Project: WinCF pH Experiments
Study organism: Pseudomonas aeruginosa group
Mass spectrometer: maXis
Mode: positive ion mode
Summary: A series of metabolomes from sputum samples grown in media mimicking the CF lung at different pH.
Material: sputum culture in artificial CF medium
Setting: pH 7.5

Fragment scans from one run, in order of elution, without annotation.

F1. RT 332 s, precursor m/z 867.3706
| m/z | rel. int. |
|---|---|
| 173.052 | 4 |
| 180.898 | 4 |
| 189.087 | 5 |
| 204.087 | 3 |
| 274.879 | 3 |
| 281.149 | 4 |
| 288.296 | 4 |
| 295.250 | 5 |
| 326.262 | 4 |
| 353.171 | 3 |
| 408.758 | 3 |
| 418.932 | 3 |
| 426.977 | 3 |
| 435.269 | 5 |
| 437.192 | 5 |
| 445.921 | 4 |
| 452.684 | 3 |
| 453.166 | 100 |
| 453.241 | 4 |
| 454.167 | 21 |
| 455.165 | 12 |
| 455.267 | 3 |
| 455.823 | 3 |
| 456.168 | 5 |
| 457.172 | 4 |
| 469.074 | 4 |
| 469.121 | 3 |
| 520.932 | 4 |
| 542.997 | 3 |
| 581.174 | 3 |
| 582.008 | 4 |
| 583.745 | 3 |
| 714.855 | 3 |
| 748.066 | 4 |
| 753.174 | 3 |
| 863.950 | 3 |

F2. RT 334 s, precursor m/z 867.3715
| m/z | rel. int. |
|---|---|
| 437.189 | 3 |
| 453.166 | 100 |
| 454.168 | 32 |
| 455.166 | 12 |
| 456.173 | 3 |

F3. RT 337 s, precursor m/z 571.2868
| m/z | rel. int. |
|---|---|
| 113.082 | 13 |
| 119.085 | 11 |
| 124.998 | 11 |
| 133.083 | 11 |
| 140.067 | 14 |
| 153.140 | 11 |
| 156.101 | 13 |
| 159.944 | 12 |
| 160.130 | 10 |
| 167.001 | 13 |
| 167.045 | 15 |
| 184.077 | 10 |
| 238.000 | 16 |
| 253.090 | 11 |
| 267.195 | 13 |
| 284.295 | 13 |
| 311.041 | 10 |
| 311.161 | 10 |
| 358.097 | 12 |
| 363.060 | 12 |
| 414.720 | 12 |
| 421.206 | 11 |
| 437.192 | 100 |
| 437.246 | 13 |
| 437.280 | 18 |
| 438.195 | 62 |
| 439.197 | 19 |
| 465.242 | 12 |
| 471.156 | 12 |
| 473.069 | 10 |
| 478.341 | 12 |
| 500.059 | 11 |
| 502.132 | 10 |
| 507.098 | 11 |
| 564.207 | 11 |
| 569.341 | 10 |

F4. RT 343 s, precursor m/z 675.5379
| m/z | rel. int. |
|---|---|
| 178.946 | 11 |
| 184.072 | 100 |
| 185.071 | 10 |
| 209.117 | 12 |
| 237.973 | 8 |
| 242.932 | 9 |
| 247.130 | 13 |
| 261.109 | 8 |
| 265.188 | 8 |
| 296.868 | 9 |
| 337.236 | 9 |
| 341.223 | 12 |
| 349.245 | 8 |
| 361.282 | 7 |
| 365.150 | 9 |
| 372.085 | 8 |
| 378.218 | 9 |
| 379.173 | 8 |
| 379.967 | 8 |
| 386.180 | 10 |
| 421.941 | 9 |
| 424.193 | 8 |
| 427.812 | 8 |
| 436.124 | 7 |
| 437.194 | 9 |
| 440.047 | 12 |
| 451.108 | 7 |
| 452.113 | 8 |
| 462.912 | 10 |
| 485.331 | 10 |
| 492.884 | 7 |
| 493.263 | 9 |
| 495.252 | 8 |
| 503.255 | 7 |
| 551.092 | 11 |
| 612.228 | 7 |

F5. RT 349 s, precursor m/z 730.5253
| m/z | rel. int. |
|---|---|
| 104.109 | 11 |
| 106.083 | 11 |
| 119.087 | 16 |
| 120.078 | 11 |
| 134.061 | 12 |
| 147.064 | 11 |
| 176.060 | 9 |
| 184.072 | 62 |
| 204.843 | 9 |
| 215.157 | 11 |
| 222.879 | 11 |
| 231.103 | 11 |
| 245.066 | 20 |
| 263.082 | 12 |
| 273.944 | 12 |
| 316.320 | 100 |
| 317.207 | 10 |
| 317.324 | 29 |
| 318.298 | 18 |
| 319.306 | 9 |
| 330.120 | 9 |
| 338.298 | 15 |
| 340.233 | 9 |
| 363.216 | 9 |
| 415.316 | 13 |
| 428.932 | 13 |
| 433.207 | 11 |
| 437.193 | 71 |
| 438.191 | 12 |
| 453.174 | 9 |
| 454.179 | 12 |
| 475.173 | 10 |
| 507.143 | 10 |
| 516.307 | 10 |
| 622.333 | 10 |
| 671.271 | 10 |

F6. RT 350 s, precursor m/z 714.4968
| m/z | rel. int. |
|---|---|
| 104.105 | 12 |
| 105.119 | 12 |
| 119.087 | 13 |
| 166.091 | 11 |
| 264.257 | 10 |
| 282.277 | 100 |
| 283.282 | 36 |
| 283.324 | 12 |
| 284.278 | 11 |
| 295.220 | 12 |
| 296.112 | 12 |
| 298.273 | 13 |
| 300.284 | 20 |
| 301.136 | 14 |
| 301.292 | 13 |
| 302.301 | 12 |
| 316.320 | 17 |
| 317.325 | 14 |
| 328.212 | 16 |
| 329.214 | 20 |
| 338.296 | 12 |
| 347.920 | 12 |
| 395.024 | 12 |
| 435.262 | 11 |
| 437.190 | 78 |
| 438.198 | 37 |
| 439.202 | 22 |
| 440.190 | 11 |
| 441.830 | 11 |
| 466.040 | 11 |
| 497.199 | 12 |
| 511.113 | 10 |
| 525.325 | 15 |
| 542.318 | 11 |
| 565.162 | 10 |
| 583.209 | 11 |

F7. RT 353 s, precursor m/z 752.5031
| m/z | rel. int. |
|---|---|
| 125.044 | 5 |
| 136.079 | 7 |
| 139.109 | 6 |
| 180.909 | 6 |
| 212.112 | 6 |
| 222.129 | 6 |
| 229.157 | 5 |
| 254.024 | 7 |
| 267.927 | 6 |
| 316.317 | 6 |
| 317.320 | 7 |
| 322.971 | 5 |
| 337.237 | 6 |
| 338.219 | 6 |
| 338.302 | 24 |
| 339.249 | 47 |
| 340.256 | 6 |
| 341.895 | 6 |
| 343.216 | 6 |
| 381.192 | 6 |
| 383.287 | 5 |
| 417.291 | 5 |
| 437.001 | 7 |
| 437.191 | 100 |
| 438.194 | 23 |
| 439.194 | 11 |
| 440.214 | 10 |
| 453.166 | 5 |
| 459.340 | 5 |
| 471.130 | 5 |
| 481.232 | 6 |
| 499.068 | 6 |
| 559.034 | 7 |
| 578.398 | 7 |
| 597.280 | 6 |
| 642.008 | 6 |

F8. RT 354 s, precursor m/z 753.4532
| m/z | rel. int. |
|---|---|
| 104.111 | 8 |
| 117.072 | 7 |
| 119.089 | 7 |
| 120.080 | 9 |
| 146.982 | 8 |
| 149.057 | 8 |
| 217.071 | 10 |
| 288.287 | 8 |
| 294.356 | 11 |
| 307.009 | 7 |
| 314.282 | 8 |
| 316.325 | 10 |
| 316.358 | 10 |
| 317.320 | 8 |
| 329.250 | 8 |
| 334.148 | 7 |
| 337.090 | 8 |
| 338.298 | 7 |
| 339.248 | 13 |
| 341.267 | 13 |
| 388.136 | 9 |
| 394.431 | 8 |
| 410.316 | 11 |
| 431.149 | 7 |
| 436.037 | 10 |
| 437.190 | 100 |
| 437.266 | 10 |
| 438.193 | 28 |
| 451.311 | 9 |
| 457.000 | 7 |
| 483.065 | 9 |
| 485.239 | 8 |
| 507.183 | 7 |
| 573.489 | 8 |
| 638.448 | 8 |
| 708.990 | 8 |

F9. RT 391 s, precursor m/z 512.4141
| m/z | rel. int. |
|---|---|
| 104.106 | 27 |
| 112.091 | 14 |
| 112.116 | 21 |
| 125.000 | 19 |
| 133.084 | 100 |
| 133.106 | 19 |
| 135.092 | 14 |
| 148.957 | 16 |
| 153.108 | 14 |
| 158.960 | 16 |
| 160.082 | 19 |
| 161.019 | 14 |
| 166.098 | 15 |
| 171.149 | 14 |
| 173.077 | 15 |
| 177.108 | 36 |
| 184.070 | 55 |
| 216.144 | 16 |
| 221.140 | 18 |
| 233.140 | 15 |
| 239.236 | 36 |
| 242.279 | 37 |
| 243.287 | 14 |
| 258.277 | 18 |
| 259.138 | 20 |
| 267.052 | 15 |
| 279.193 | 15 |
| 327.202 | 21 |
| 343.212 | 24 |
| 348.332 | 15 |
| 356.233 | 17 |
| 370.242 | 16 |
| 377.159 | 18 |
| 390.179 | 17 |
| 439.756 | 15 |
| 510.586 | 14 |

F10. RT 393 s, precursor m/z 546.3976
| m/z | rel. int. |
|---|---|
| 93.068 | 8 |
| 104.106 | 6 |
| 123.116 | 8 |
| 124.998 | 8 |
| 133.084 | 21 |
| 138.054 | 7 |
| 147.083 | 7 |
| 165.093 | 13 |
| 175.098 | 8 |
| 184.072 | 100 |
| 185.074 | 7 |
| 186.074 | 6 |
| 191.145 | 8 |
| 247.206 | 35 |
| 249.152 | 7 |
| 254.144 | 7 |
| 266.159 | 6 |
| 273.217 | 7 |
| 285.291 | 6 |
| 291.236 | 12 |
| 292.231 | 8 |
| 305.207 | 7 |
| 309.182 | 7 |
| 317.207 | 7 |
| 319.229 | 6 |
| 319.274 | 6 |
| 336.258 | 6 |
| 339.222 | 8 |
| 366.325 | 6 |
| 383.326 | 6 |
| 392.955 | 6 |
| 403.235 | 6 |
| 405.177 | 9 |
| 485.259 | 8 |
| 543.359 | 7 |
| 544.327 | 7 |

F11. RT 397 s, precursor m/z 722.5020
| m/z | rel. int. |
|---|---|
| 109.104 | 12 |
| 117.091 | 11 |
| 121.060 | 9 |
| 125.000 | 13 |
| 133.085 | 60 |
| 134.093 | 12 |
| 135.075 | 9 |
| 142.944 | 11 |
| 163.112 | 11 |
| 165.085 | 11 |
| 166.101 | 12 |
| 177.112 | 44 |
| 184.072 | 100 |
| 185.074 | 9 |
| 191.104 | 20 |
| 209.118 | 12 |
| 211.126 | 12 |
| 221.128 | 10 |
| 236.087 | 10 |
| 248.200 | 10 |
| 279.232 | 9 |
| 289.208 | 18 |
| 291.230 | 41 |
| 297.173 | 10 |
| 308.982 | 12 |
| 311.307 | 13 |
| 331.171 | 12 |
| 335.246 | 21 |
| 337.225 | 10 |
| 339.308 | 10 |
| 341.307 | 14 |
| 393.251 | 13 |
| 430.212 | 10 |
| 485.357 | 12 |
| 714.418 | 10 |
| 720.622 | 10 |

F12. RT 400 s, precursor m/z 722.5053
| m/z | rel. int. |
|---|---|
| 89.063 | 16 |
| 90.859 | 14 |
| 133.086 | 100 |
| 150.102 | 14 |
| 165.090 | 16 |
| 166.065 | 17 |
| 175.097 | 15 |
| 177.111 | 60 |
| 179.122 | 15 |
| 184.074 | 45 |
| 193.124 | 44 |
| 207.225 | 15 |
| 207.870 | 15 |
| 221.137 | 47 |
| 235.136 | 14 |
| 235.171 | 18 |
| 237.135 | 26 |
| 247.208 | 17 |
| 265.198 | 15 |
| 279.160 | 20 |
| 283.166 | 14 |
| 291.231 | 73 |
| 292.235 | 36 |
| 325.133 | 15 |
| 327.190 | 19 |
| 335.256 | 18 |
| 336.261 | 31 |
| 353.221 | 23 |
| 365.280 | 17 |
| 397.298 | 14 |
| 400.860 | 14 |
| 579.335 | 26 |
| 585.515 | 14 |
| 705.471 | 14 |
| 706.482 | 14 |
| 722.505 | 24 |

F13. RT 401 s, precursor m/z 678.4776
| m/z | rel. int. |
|---|---|
| 63.946 | 2 |
| 89.061 | 4 |
| 104.108 | 2 |
| 121.064 | 4 |
| 124.998 | 4 |
| 133.086 | 33 |
| 134.086 | 3 |
| 147.082 | 4 |
| 163.114 | 3 |
| 165.088 | 7 |
| 167.102 | 2 |
| 168.118 | 2 |
| 175.098 | 4 |
| 177.112 | 11 |
| 183.100 | 2 |
| 184.073 | 100 |
| 185.075 | 8 |
| 211.131 | 3 |
| 212.133 | 2 |
| 221.137 | 5 |
| 235.127 | 3 |
| 239.156 | 2 |
| 247.202 | 9 |
| 248.204 | 3 |
| 249.110 | 2 |
| 273.224 | 3 |
| 288.111 | 2 |
| 291.229 | 22 |
| 292.234 | 5 |
| 301.139 | 3 |
| 335.254 | 8 |
| 344.278 | 2 |
| 353.209 | 2 |
| 535.308 | 4 |
| 607.800 | 3 |
| 661.463 | 3 |

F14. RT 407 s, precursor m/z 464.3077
| m/z | rel. int. |
|---|---|
| 110.069 | 16 |
| 112.074 | 13 |
| 113.114 | 13 |
| 127.034 | 16 |
| 133.085 | 12 |
| 142.062 | 17 |
| 143.006 | 16 |
| 155.069 | 12 |
| 156.073 | 13 |
| 157.083 | 12 |
| 163.150 | 16 |
| 172.058 | 17 |
| 177.085 | 18 |
| 184.072 | 14 |
| 186.082 | 14 |
| 189.174 | 12 |
| 199.091 | 17 |
| 215.087 | 19 |
| 223.042 | 12 |
| 239.142 | 12 |
| 251.123 | 14 |
| 252.151 | 14 |
| 261.153 | 19 |
| 286.053 | 13 |
| 300.065 | 13 |
| 320.230 | 14 |
| 322.321 | 13 |
| 341.307 | 12 |
| 342.991 | 17 |
| 361.142 | 13 |
| 385.883 | 13 |
| 405.210 | 16 |
| 405.302 | 12 |
| 410.903 | 15 |
| 458.977 | 15 |
| 464.305 | 100 |

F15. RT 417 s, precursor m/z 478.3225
| m/z | rel. int. |
|---|---|
| 116.078 | 9 |
| 129.066 | 6 |
| 142.067 | 7 |
| 162.068 | 8 |
| 175.146 | 5 |
| 181.128 | 7 |
| 198.089 | 6 |
| 203.088 | 5 |
| 223.063 | 6 |
| 227.140 | 6 |
| 239.989 | 5 |
| 240.994 | 5 |
| 250.315 | 5 |
| 270.281 | 6 |
| 274.971 | 6 |
| 295.152 | 6 |
| 305.253 | 6 |
| 320.287 | 5 |
| 328.925 | 5 |
| 333.309 | 6 |
| 339.215 | 6 |
| 342.182 | 9 |
| 342.226 | 5 |
| 362.209 | 8 |
| 365.101 | 6 |
| 384.990 | 6 |
| 389.712 | 6 |
| 401.310 | 5 |
| 404.858 | 7 |
| 418.111 | 7 |
| 423.306 | 6 |
| 434.253 | 9 |
| 456.766 | 6 |
| 464.668 | 6 |
| 476.374 | 6 |
| 478.319 | 100 |

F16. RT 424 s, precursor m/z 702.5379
| m/z | rel. int. |
|---|---|
| 98.983 | 3 |
| 112.036 | 4 |
| 120.141 | 3 |
| 127.151 | 4 |
| 131.069 | 4 |
| 133.084 | 20 |
| 134.089 | 3 |
| 175.093 | 3 |
| 177.111 | 20 |
| 184.073 | 100 |
| 185.077 | 5 |
| 186.083 | 5 |
| 221.138 | 5 |
| 223.143 | 3 |
| 244.925 | 3 |
| 265.164 | 5 |
| 283.180 | 4 |
| 305.190 | 4 |
| 310.190 | 3 |
| 320.230 | 3 |
| 353.225 | 4 |
| 363.360 | 4 |
| 368.108 | 3 |
| 374.177 | 3 |
| 383.361 | 3 |
| 399.242 | 3 |
| 405.198 | 3 |
| 432.066 | 3 |
| 450.867 | 3 |
| 453.111 | 3 |
| 454.979 | 3 |
| 459.310 | 3 |
| 491.398 | 3 |
| 503.303 | 9 |
| 504.304 | 5 |
| 611.874 | 3 |

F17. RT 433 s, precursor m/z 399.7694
| m/z | rel. int. |
|---|---|
| 107.072 | 31 |
| 107.087 | 38 |
| 118.082 | 33 |
| 119.088 | 34 |
| 125.082 | 30 |
| 129.091 | 95 |
| 133.096 | 34 |
| 136.083 | 31 |
| 142.031 | 34 |
| 184.074 | 48 |
| 191.187 | 29 |
| 215.181 | 34 |
| 239.173 | 31 |
| 249.084 | 31 |
| 251.165 | 27 |
| 258.041 | 29 |
| 264.270 | 54 |
| 266.293 | 29 |
| 284.291 | 28 |
| 296.913 | 31 |
| 298.273 | 33 |
| 298.303 | 67 |
| 299.240 | 28 |
| 299.311 | 32 |
| 301.144 | 27 |
| 301.203 | 28 |
| 315.955 | 29 |
| 322.208 | 29 |
| 334.104 | 32 |
| 335.308 | 27 |
| 339.215 | 100 |
| 340.230 | 29 |
| 345.333 | 29 |
| 347.312 | 40 |
| 365.382 | 33 |
| 370.262 | 40 |

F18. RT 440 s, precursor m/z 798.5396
| m/z | rel. int. |
|---|---|
| 98.987 | 4 |
| 125.000 | 9 |
| 146.978 | 5 |
| 162.954 | 11 |
| 183.902 | 7 |
| 184.073 | 100 |
| 184.879 | 5 |
| 185.071 | 11 |
| 186.077 | 6 |
| 216.059 | 5 |
| 251.168 | 4 |
| 262.878 | 5 |
| 270.320 | 9 |
| 271.321 | 4 |
| 321.234 | 5 |
| 339.295 | 4 |
| 361.245 | 4 |
| 371.249 | 6 |
| 391.177 | 5 |
| 396.388 | 4 |
| 447.283 | 4 |
| 504.344 | 4 |
| 506.306 | 6 |
| 508.401 | 4 |
| 511.220 | 5 |
| 597.334 | 5 |
| 599.902 | 5 |
| 637.464 | 4 |
| 661.606 | 7 |
| 727.909 | 4 |
| 739.470 | 9 |
| 740.481 | 10 |
| 788.499 | 4 |
| 794.550 | 5 |
| 796.608 | 4 |
| 798.542 | 5 |

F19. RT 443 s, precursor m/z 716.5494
| m/z | rel. int. |
|---|---|
| 80.032 | 13 |
| 111.118 | 10 |
| 125.003 | 10 |
| 131.067 | 12 |
| 133.087 | 43 |
| 144.061 | 9 |
| 146.866 | 8 |
| 155.084 | 11 |
| 168.069 | 9 |
| 177.111 | 44 |
| 178.128 | 11 |
| 184.072 | 100 |
| 221.138 | 11 |
| 264.266 | 8 |
| 265.159 | 17 |
| 270.330 | 13 |
| 272.317 | 9 |
| 276.228 | 15 |
| 294.882 | 9 |
| 306.855 | 9 |
| 310.197 | 10 |
| 311.248 | 13 |
| 311.280 | 10 |
| 371.235 | 9 |
| 372.234 | 11 |
| 380.323 | 13 |
| 384.888 | 14 |
| 459.282 | 18 |
| 461.275 | 20 |
| 462.279 | 10 |
| 503.310 | 18 |
| 504.302 | 15 |
| 517.938 | 10 |
| 577.517 | 21 |
| 599.494 | 9 |
| 716.543 | 10 |

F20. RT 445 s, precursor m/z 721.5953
| m/z | rel. int. |
|---|---|
| 63.080 | 4 |
| 92.961 | 6 |
| 110.128 | 4 |
| 122.057 | 6 |
| 131.074 | 5 |
| 133.082 | 5 |
| 135.108 | 5 |
| 149.025 | 5 |
| 155.102 | 4 |
| 160.100 | 7 |
| 177.110 | 4 |
| 184.072 | 100 |
| 185.074 | 22 |
| 186.076 | 5 |
| 222.105 | 5 |
| 230.227 | 5 |
| 270.314 | 10 |
| 291.224 | 6 |
| 323.161 | 5 |
| 328.936 | 5 |
| 343.216 | 5 |
| 347.253 | 6 |
| 364.899 | 4 |
| 366.268 | 4 |
| 390.328 | 4 |
| 403.160 | 4 |
| 438.968 | 6 |
| 462.267 | 5 |
| 485.173 | 7 |
| 514.348 | 6 |
| 540.481 | 7 |
| 541.512 | 7 |
| 579.541 | 5 |
| 672.372 | 5 |
| 718.557 | 6 |
| 721.589 | 9 |

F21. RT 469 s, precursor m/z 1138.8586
| m/z | rel. int. |
|---|---|
| 97.080 | 10 |
| 184.075 | 17 |
| 218.012 | 10 |
| 264.276 | 14 |
| 349.237 | 12 |
| 398.357 | 12 |
| 413.822 | 11 |
| 501.326 | 10 |
| 502.395 | 15 |
| 504.433 | 11 |
| 505.411 | 10 |
| 580.934 | 10 |
| 599.502 | 10 |
| 611.333 | 10 |
| 661.295 | 15 |
| 693.310 | 12 |
| 756.545 | 13 |
| 760.579 | 11 |
| 761.582 | 12 |
| 762.625 | 18 |
| 772.179 | 12 |
| 781.625 | 13 |
| 782.569 | 100 |
| 783.574 | 44 |
| 783.755 | 11 |
| 784.524 | 13 |
| 784.571 | 20 |
| 784.632 | 11 |
| 798.577 | 11 |
| 809.659 | 11 |
| 827.631 | 11 |
| 832.579 | 12 |
| 832.625 | 13 |
| 888.302 | 14 |
| 1045.567 | 10 |
| 1131.950 | 15 |

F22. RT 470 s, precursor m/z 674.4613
| m/z | rel. int. |
|---|---|
| 125.000 | 5 |
| 127.068 | 5 |
| 133.087 | 6 |
| 151.110 | 5 |
| 163.106 | 5 |
| 184.072 | 100 |
| 185.077 | 9 |
| 219.169 | 6 |
| 247.867 | 7 |
| 259.173 | 10 |
| 260.175 | 5 |
| 267.124 | 36 |
| 286.305 | 6 |
| 323.183 | 46 |
| 323.257 | 5 |
| 324.183 | 17 |
| 375.275 | 9 |
| 379.242 | 11 |
| 380.246 | 5 |
| 415.172 | 12 |
| 416.174 | 12 |
| 433.185 | 18 |
| 434.178 | 10 |
| 435.223 | 5 |
| 458.253 | 6 |
| 471.237 | 15 |
| 472.236 | 12 |
| 489.246 | 28 |
| 490.241 | 8 |
| 527.300 | 13 |
| 528.294 | 9 |
| 528.347 | 7 |
| 530.929 | 6 |
| 545.315 | 8 |
| 581.233 | 24 |
| 637.301 | 12 |

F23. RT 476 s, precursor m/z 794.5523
| m/z | rel. int. |
|---|---|
| 106.049 | 7 |
| 124.022 | 9 |
| 133.105 | 8 |
| 146.977 | 6 |
| 150.136 | 6 |
| 157.086 | 6 |
| 184.072 | 100 |
| 184.112 | 7 |
| 185.070 | 11 |
| 198.144 | 6 |
| 205.101 | 6 |
| 278.214 | 9 |
| 339.301 | 6 |
| 394.292 | 7 |
| 445.271 | 6 |
| 450.348 | 6 |
| 472.395 | 6 |
| 494.915 | 10 |
| 495.403 | 11 |
| 496.399 | 9 |
| 496.482 | 6 |
| 497.409 | 7 |
| 504.343 | 6 |
| 606.981 | 8 |
| 615.472 | 6 |
| 618.648 | 9 |
| 619.423 | 6 |
| 636.505 | 6 |
| 637.309 | 6 |
| 637.460 | 6 |
| 659.298 | 6 |
| 675.618 | 6 |
| 737.550 | 7 |
| 739.466 | 8 |
| 760.644 | 8 |
| 784.011 | 6 |

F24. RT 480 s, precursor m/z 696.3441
| m/z | rel. int. |
|---|---|
| 98.991 | 6 |
| 124.039 | 7 |
| 147.117 | 7 |
| 181.800 | 7 |
| 184.068 | 11 |
| 184.103 | 8 |
| 185.077 | 7 |
| 186.076 | 7 |
| 191.109 | 6 |
| 229.136 | 6 |
| 239.053 | 6 |
| 239.164 | 6 |
| 295.117 | 6 |
| 349.249 | 6 |
| 388.159 | 8 |
| 393.086 | 8 |
| 402.290 | 6 |
| 494.456 | 6 |
| 494.553 | 9 |
| 515.444 | 6 |
| 525.177 | 16 |
| 557.494 | 7 |
| 560.243 | 6 |
| 580.647 | 9 |
| 581.242 | 68 |
| 582.245 | 17 |
| 583.249 | 10 |
| 637.309 | 70 |
| 638.308 | 27 |
| 638.473 | 6 |
| 639.311 | 14 |
| 640.435 | 8 |
| 659.286 | 100 |
| 659.504 | 7 |
| 660.272 | 7 |
| 677.291 | 10 |

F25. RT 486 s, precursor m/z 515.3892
| m/z | rel. int. |
|---|---|
| 95.089 | 17 |
| 107.084 | 14 |
| 121.066 | 15 |
| 123.129 | 18 |
| 133.080 | 14 |
| 137.130 | 13 |
| 139.001 | 15 |
| 147.042 | 13 |
| 166.086 | 15 |
| 197.093 | 14 |
| 209.163 | 10 |
| 211.059 | 13 |
| 219.137 | 13 |
| 238.135 | 12 |
| 257.249 | 14 |
| 258.280 | 12 |
| 259.252 | 15 |
| 260.136 | 16 |
| 261.182 | 12 |
| 273.953 | 15 |
| 275.106 | 10 |
| 275.261 | 11 |
| 284.311 | 11 |
| 313.197 | 11 |
| 343.208 | 12 |
| 363.150 | 14 |
| 385.121 | 11 |
| 394.343 | 10 |
| 397.309 | 10 |
| 421.246 | 12 |
| 445.320 | 13 |
| 472.256 | 13 |
| 496.373 | 12 |
| 512.239 | 11 |
| 513.369 | 10 |
| 515.387 | 100 |

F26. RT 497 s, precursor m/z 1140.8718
| m/z | rel. int. |
|---|---|
| 184.068 | 12 |
| 284.291 | 7 |
| 287.309 | 5 |
| 342.156 | 8 |
| 366.142 | 7 |
| 477.329 | 5 |
| 510.555 | 8 |
| 692.379 | 5 |
| 695.756 | 5 |
| 712.551 | 5 |
| 723.499 | 7 |
| 724.111 | 6 |
| 736.580 | 5 |
| 742.572 | 5 |
| 756.553 | 5 |
| 759.993 | 6 |
| 760.589 | 10 |
| 761.587 | 6 |
| 780.792 | 6 |
| 781.620 | 6 |
| 782.567 | 100 |
| 782.695 | 5 |
| 783.568 | 48 |
| 783.670 | 5 |
| 784.574 | 22 |
| 784.681 | 6 |
| 785.567 | 8 |
| 786.295 | 5 |
| 787.115 | 5 |
| 798.555 | 5 |
| 799.522 | 5 |
| 801.563 | 5 |
| 808.585 | 5 |
| 809.620 | 5 |
| 811.613 | 5 |
| 825.625 | 5 |

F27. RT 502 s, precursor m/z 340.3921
| m/z | rel. int. |
|---|---|
| 109.099 | 8 |
| 114.105 | 15 |
| 115.971 | 7 |
| 121.095 | 18 |
| 123.116 | 9 |
| 153.127 | 7 |
| 170.175 | 10 |
| 182.060 | 7 |
| 184.075 | 6 |
| 233.152 | 10 |
| 238.138 | 11 |
| 241.111 | 8 |
| 282.327 | 10 |
| 284.290 | 20 |
| 294.312 | 6 |
| 296.148 | 15 |
| 296.307 | 6 |
| 297.331 | 6 |
| 305.173 | 7 |
| 324.269 | 11 |
| 324.326 | 7 |
| 338.350 | 8 |
| 340.394 | 100 |

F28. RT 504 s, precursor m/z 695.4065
| m/z | rel. int. |
|---|---|
| 110.096 | 18 |
| 138.054 | 53 |
| 139.055 | 20 |
| 141.140 | 15 |
| 167.122 | 16 |
| 168.064 | 17 |
| 184.071 | 29 |
| 186.073 | 28 |
| 204.085 | 100 |
| 211.086 | 19 |
| 213.107 | 14 |
| 237.118 | 16 |
| 264.260 | 21 |
| 275.123 | 18 |
| 284.291 | 17 |
| 293.171 | 15 |
| 299.088 | 16 |
| 311.255 | 15 |
| 313.324 | 14 |
| 334.244 | 15 |
| 335.213 | 15 |
| 337.237 | 14 |
| 345.211 | 16 |
| 352.148 | 19 |
| 366.143 | 47 |
| 390.297 | 19 |
| 395.794 | 19 |
| 410.851 | 22 |
| 466.186 | 15 |
| 494.574 | 17 |
| 512.193 | 16 |
| 523.404 | 18 |
| 536.500 | 33 |
| 547.244 | 18 |
| 603.959 | 16 |
| 692.520 | 17 |

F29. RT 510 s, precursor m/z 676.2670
| m/z | rel. int. |
|---|---|
| 93.040 | 15 |
| 116.067 | 18 |
| 157.083 | 15 |
| 177.090 | 16 |
| 184.072 | 83 |
| 201.161 | 16 |
| 204.088 | 16 |
| 251.111 | 16 |
| 298.302 | 15 |
| 323.258 | 19 |
| 331.092 | 20 |
| 350.227 | 17 |
| 354.413 | 15 |
| 374.289 | 13 |
| 391.346 | 14 |
| 401.366 | 20 |
| 407.142 | 71 |
| 408.145 | 19 |
| 409.135 | 15 |
| 409.209 | 16 |
| 412.057 | 14 |
| 435.220 | 17 |
| 478.263 | 14 |
| 506.176 | 17 |
| 506.351 | 15 |
| 535.451 | 13 |
| 544.152 | 17 |
| 553.316 | 14 |
| 565.332 | 16 |
| 575.481 | 17 |
| 599.228 | 26 |
| 635.398 | 15 |
| 649.612 | 15 |
| 656.277 | 14 |
| 674.318 | 18 |
| 676.265 | 100 |

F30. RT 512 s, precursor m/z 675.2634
| m/z | rel. int. |
|---|---|
| 45.923 | 15 |
| 73.914 | 19 |
| 123.118 | 16 |
| 132.014 | 15 |
| 133.101 | 17 |
| 174.838 | 16 |
| 179.053 | 12 |
| 184.073 | 37 |
| 208.002 | 17 |
| 217.159 | 12 |
| 249.143 | 10 |
| 264.279 | 20 |
| 271.217 | 14 |
| 286.305 | 12 |
| 324.323 | 12 |
| 330.091 | 12 |
| 337.262 | 13 |
| 355.034 | 22 |
| 360.143 | 11 |
| 371.227 | 12 |
| 393.248 | 14 |
| 407.139 | 58 |
| 407.213 | 15 |
| 407.394 | 10 |
| 408.142 | 24 |
| 409.143 | 23 |
| 409.173 | 13 |
| 415.324 | 15 |
| 448.175 | 13 |
| 495.575 | 13 |
| 585.337 | 12 |
| 598.226 | 13 |
| 655.278 | 14 |
| 656.372 | 12 |
| 673.270 | 11 |
| 675.267 | 100 |

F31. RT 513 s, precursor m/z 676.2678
| m/z | rel. int. |
|---|---|
| 59.048 | 13 |
| 123.940 | 16 |
| 147.080 | 16 |
| 155.005 | 19 |
| 184.073 | 100 |
| 185.073 | 24 |
| 229.142 | 11 |
| 269.103 | 14 |
| 274.168 | 16 |
| 285.953 | 12 |
| 290.360 | 13 |
| 311.257 | 24 |
| 313.258 | 15 |
| 334.246 | 15 |
| 338.811 | 13 |
| 356.069 | 20 |
| 362.311 | 16 |
| 363.330 | 11 |
| 364.266 | 15 |
| 375.324 | 16 |
| 388.688 | 13 |
| 395.122 | 13 |
| 399.298 | 12 |
| 407.139 | 82 |
| 408.156 | 14 |
| 409.141 | 13 |
| 415.105 | 11 |
| 448.343 | 13 |
| 478.329 | 12 |
| 485.275 | 21 |
| 491.402 | 16 |
| 536.500 | 11 |
| 581.117 | 11 |
| 648.654 | 11 |
| 673.332 | 14 |
| 676.265 | 86 |

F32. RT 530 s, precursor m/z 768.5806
| m/z | rel. int. |
|---|---|
| 86.096 | 11 |
| 122.966 | 11 |
| 135.080 | 10 |
| 146.980 | 16 |
| 164.008 | 42 |
| 172.998 | 9 |
| 184.072 | 100 |
| 185.075 | 15 |
| 187.076 | 16 |
| 309.291 | 9 |
| 313.275 | 10 |
| 314.275 | 11 |
| 334.220 | 9 |
| 360.304 | 10 |
| 379.278 | 10 |
| 382.435 | 11 |
| 472.114 | 10 |
| 480.509 | 11 |
| 564.547 | 10 |
| 577.619 | 10 |
| 586.530 | 10 |
| 587.488 | 10 |
| 605.543 | 14 |
| 607.520 | 10 |
| 613.360 | 9 |
| 623.573 | 12 |
| 624.505 | 22 |
| 625.515 | 14 |
| 626.506 | 11 |
| 627.538 | 16 |
| 709.511 | 24 |
| 710.521 | 10 |
| 723.487 | 10 |
| 730.947 | 10 |
| 766.589 | 17 |
| 768.579 | 20 |

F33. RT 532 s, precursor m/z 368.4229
| m/z | rel. int. |
|---|---|
| 60.892 | 11 |
| 95.083 | 10 |
| 107.085 | 8 |
| 109.100 | 9 |
| 113.094 | 9 |
| 116.061 | 12 |
| 124.119 | 6 |
| 137.137 | 8 |
| 148.068 | 8 |
| 148.085 | 9 |
| 159.070 | 11 |
| 171.131 | 7 |
| 191.838 | 9 |
| 200.198 | 8 |
| 230.130 | 8 |
| 230.151 | 7 |
| 231.054 | 5 |
| 236.109 | 4 |
| 241.179 | 9 |
| 268.272 | 9 |
| 268.304 | 4 |
| 297.262 | 7 |
| 320.323 | 5 |
| 324.326 | 7 |
| 325.366 | 10 |
| 326.295 | 6 |
| 334.358 | 9 |
| 340.042 | 10 |
| 340.313 | 9 |
| 340.361 | 7 |
| 349.888 | 5 |
| 352.361 | 10 |
| 359.275 | 11 |
| 361.279 | 8 |
| 368.421 | 100 |

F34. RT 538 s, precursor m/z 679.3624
| m/z | rel. int. |
|---|---|
| 111.114 | 9 |
| 119.084 | 9 |
| 126.109 | 8 |
| 127.111 | 9 |
| 184.070 | 61 |
| 185.074 | 19 |
| 187.162 | 11 |
| 188.082 | 12 |
| 193.039 | 9 |
| 207.122 | 9 |
| 213.161 | 9 |
| 215.139 | 20 |
| 216.155 | 9 |
| 224.047 | 9 |
| 243.177 | 9 |
| 271.203 | 51 |
| 272.203 | 12 |
| 279.114 | 39 |
| 280.116 | 13 |
| 315.160 | 9 |
| 335.175 | 66 |
| 336.178 | 16 |
| 363.291 | 10 |
| 382.447 | 10 |
| 459.288 | 9 |
| 509.186 | 100 |
| 510.191 | 25 |
| 511.186 | 10 |
| 527.194 | 9 |
| 565.243 | 44 |
| 566.250 | 20 |
| 621.306 | 11 |
| 622.311 | 12 |
| 629.473 | 9 |
| 643.286 | 14 |
| 643.389 | 20 |

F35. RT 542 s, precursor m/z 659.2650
| m/z | rel. int. |
|---|---|
| 120.970 | 8 |
| 121.102 | 8 |
| 130.082 | 9 |
| 155.905 | 13 |
| 181.058 | 9 |
| 184.078 | 8 |
| 213.173 | 8 |
| 215.139 | 8 |
| 240.861 | 9 |
| 241.074 | 8 |
| 241.198 | 12 |
| 244.891 | 10 |
| 271.200 | 15 |
| 279.115 | 10 |
| 283.263 | 9 |
| 313.222 | 8 |
| 335.072 | 9 |
| 336.174 | 10 |
| 347.275 | 9 |
| 377.116 | 10 |
| 415.489 | 9 |
| 453.120 | 11 |
| 504.344 | 9 |
| 508.038 | 12 |
| 509.182 | 58 |
| 520.473 | 9 |
| 522.194 | 9 |
| 565.238 | 16 |
| 565.307 | 9 |
| 605.381 | 9 |
| 643.277 | 12 |
| 644.303 | 18 |
| 652.303 | 8 |
| 657.472 | 12 |
| 657.594 | 8 |
| 659.265 | 100 |

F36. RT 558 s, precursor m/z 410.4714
| m/z | rel. int. |
|---|---|
| 97.063 | 8 |
| 109.098 | 11 |
| 125.002 | 14 |
| 125.056 | 7 |
| 129.021 | 11 |
| 137.131 | 19 |
| 144.069 | 11 |
| 161.128 | 7 |
| 168.067 | 5 |
| 172.085 | 9 |
| 184.079 | 11 |
| 186.217 | 10 |
| 187.225 | 9 |
| 192.142 | 9 |
| 221.156 | 22 |
| 256.097 | 7 |
| 264.263 | 7 |
| 284.285 | 9 |
| 296.068 | 7 |
| 301.145 | 14 |
| 304.233 | 6 |
| 324.317 | 10 |
| 343.224 | 8 |
| 352.358 | 6 |
| 353.340 | 8 |
| 373.029 | 9 |
| 377.380 | 12 |
| 393.725 | 19 |
| 408.454 | 5 |
| 410.468 | 100 |

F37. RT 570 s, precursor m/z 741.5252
| m/z | rel. int. |
|---|---|
| 121.102 | 13 |
| 146.956 | 14 |
| 151.149 | 16 |
| 162.951 | 13 |
| 164.950 | 15 |
| 184.073 | 100 |
| 185.163 | 17 |
| 263.072 | 16 |
| 263.850 | 16 |
| 286.309 | 16 |
| 332.965 | 17 |
| 337.277 | 13 |
| 340.148 | 14 |
| 353.216 | 13 |
| 361.271 | 14 |
| 367.273 | 15 |
| 382.378 | 20 |
| 392.306 | 13 |
| 472.361 | 13 |
| 480.509 | 15 |
| 481.512 | 29 |
| 591.359 | 18 |
| 594.399 | 14 |
| 599.504 | 27 |
| 603.537 | 22 |
| 605.546 | 28 |
| 605.617 | 14 |
| 642.548 | 13 |
| 666.473 | 15 |
| 666.546 | 15 |
| 682.461 | 16 |
| 683.481 | 15 |
| 700.221 | 13 |
| 737.509 | 14 |
| 738.594 | 14 |
| 739.543 | 13 |

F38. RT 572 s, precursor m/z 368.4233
| m/z | rel. int. |
|---|---|
| 77.907 | 8 |
| 93.069 | 7 |
| 107.081 | 8 |
| 114.088 | 6 |
| 135.117 | 5 |
| 136.101 | 8 |
| 175.151 | 3 |
| 192.105 | 3 |
| 215.078 | 5 |
| 256.262 | 11 |
| 268.132 | 8 |
| 284.291 | 3 |
| 288.223 | 7 |
| 289.057 | 5 |
| 296.324 | 6 |
| 298.247 | 4 |
| 298.690 | 4 |
| 310.201 | 5 |
| 324.015 | 5 |
| 324.312 | 7 |
| 325.325 | 7 |
| 357.360 | 5 |
| 357.931 | 3 |
| 366.298 | 5 |
| 366.371 | 7 |
| 368.422 | 100 |

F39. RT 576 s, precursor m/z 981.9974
| m/z | rel. int. |
|---|---|
| 106.075 | 15 |
| 112.089 | 10 |
| 117.110 | 15 |
| 125.069 | 14 |
| 126.104 | 12 |
| 144.109 | 13 |
| 184.102 | 12 |
| 231.120 | 10 |
| 268.294 | 10 |
| 285.771 | 13 |
| 309.668 | 12 |
| 461.361 | 13 |
| 481.515 | 11 |
| 494.555 | 14 |
| 496.570 | 16 |
| 499.392 | 10 |
| 499.543 | 12 |
| 501.384 | 11 |
| 502.495 | 100 |
| 502.556 | 11 |
| 503.378 | 11 |
| 503.498 | 26 |
| 504.493 | 25 |
| 506.565 | 19 |
| 510.557 | 17 |
| 542.525 | 10 |
| 550.322 | 10 |
| 628.591 | 11 |
| 724.491 | 9 |
| 725.551 | 26 |
| 727.565 | 11 |
| 760.595 | 9 |
| 782.562 | 10 |
| 784.640 | 12 |
| 808.597 | 13 |
| 842.525 | 10 |

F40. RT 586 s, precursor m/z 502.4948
| m/z | rel. int. |
|---|---|
| 95.047 | 89 |
| 97.104 | 76 |
| 111.117 | 80 |
| 124.084 | 75 |
| 133.062 | 82 |
| 135.007 | 82 |
| 147.115 | 62 |
| 153.172 | 72 |
| 161.080 | 97 |
| 161.130 | 62 |
| 180.063 | 76 |
| 195.059 | 82 |
| 208.131 | 63 |
| 229.191 | 100 |
| 243.273 | 56 |
| 247.205 | 72 |
| 252.272 | 59 |
| 264.263 | 56 |
| 265.272 | 68 |
| 268.295 | 83 |
| 291.234 | 56 |
| 294.139 | 62 |
| 331.700 | 77 |
| 339.295 | 70 |
| 356.699 | 62 |
| 357.364 | 76 |
| 376.303 | 63 |
| 391.268 | 61 |
| 392.326 | 58 |
| 400.320 | 72 |
| 411.287 | 58 |
| 432.252 | 62 |
| 455.391 | 73 |
| 456.100 | 62 |
| 458.361 | 68 |
| 500.441 | 66 |
